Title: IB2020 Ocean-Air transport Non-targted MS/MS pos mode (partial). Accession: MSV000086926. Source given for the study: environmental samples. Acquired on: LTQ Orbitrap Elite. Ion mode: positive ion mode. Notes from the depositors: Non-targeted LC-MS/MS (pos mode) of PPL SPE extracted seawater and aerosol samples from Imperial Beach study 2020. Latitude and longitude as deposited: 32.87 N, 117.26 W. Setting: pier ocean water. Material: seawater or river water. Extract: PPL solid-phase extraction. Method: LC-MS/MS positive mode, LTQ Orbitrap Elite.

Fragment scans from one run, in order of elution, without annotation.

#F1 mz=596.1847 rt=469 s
309.2414(100) | 327.2518(23) | 455.1642(14) | 235.2047(13) | 217.1947(13) | 271.2254(7) | 113.0963(5) | 340.3214(5) | 95.0854(4) | 97.1011(4)

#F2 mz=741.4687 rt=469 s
741.4664(100) | 681.4445(15) | 682.4506(4) | 663.4382(3) | 723.4410(2) | 724.4495(1) | 723.9696(1) | 272.8757(1) | 693.5516(1)

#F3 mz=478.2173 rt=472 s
112.1115(100) | 350.3041(47) | 478.2128(17) | 238.2158(9) | 332.2931(4)

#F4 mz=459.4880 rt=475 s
230.2472(100)

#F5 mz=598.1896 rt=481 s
311.2477(100) | 309.2419(38) | 329.2571(28) | 310.2459(26) | 62.0599(13) | 236.2089(13) | 235.2042(11) | 237.2113(10) | 328.2568(10) | 544.6301(8) | 580.4155(7) | 404.4393(6) | 389.8971(6) | 267.1376(6)

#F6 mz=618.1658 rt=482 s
447.2104(100) | 429.1999(44) | 349.2340(40) | 367.2444(25) | 490.3627(16) | 195.0025(8) | 490.2555(6) | 176.9920(5)

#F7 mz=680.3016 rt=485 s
534.3766(100) | 282.2054(89) | 552.3873(83) | 438.1119(71) | 516.3661(59) | 310.2002(35) | 156.1013(35) | 322.2366(34) | 535.3797(30) | 680.2995(29) | 553.3910(25) | 460.3407(21) | 517.3694(19) | 478.3509(15)

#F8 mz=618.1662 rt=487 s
447.2101(100) | 429.1996(49) | 349.2333(41) | 367.2443(23) | 195.0025(6) | 490.3629(6) | 176.9919(6) | 490.2549(5) | 145.9968(4) | 411.1918(4) | 327.2509(4)

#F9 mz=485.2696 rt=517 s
285.2418(100) | 139.0151(23) | 286.2452(15) | 213.0518(9) | 405.2392(5)

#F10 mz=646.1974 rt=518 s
475.2417(100) | 377.2652(58) | 457.2312(54) | 395.2756(24) | 195.0025(15) | 518.3677(9) | 176.9917(7) | 242.2845(6) | 120.9655(6) | 164.0081(5) | 355.2872(5) | 518.2814(4)

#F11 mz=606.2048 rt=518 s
337.2729(100) | 263.2361(30) | 155.0100(24) | 306.2794(16) | 478.2946(12) | 245.2258(10) | 173.0199(9) | 184.0729(7) | 98.9836(5) | 121.1008(5) | 319.2620(5) | 216.0618(4)

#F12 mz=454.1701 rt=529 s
454.1698(100) | 375.2514(20) | 380.0957(7) | 291.1951(6) | 370.1097(6) | 258.3216(4)
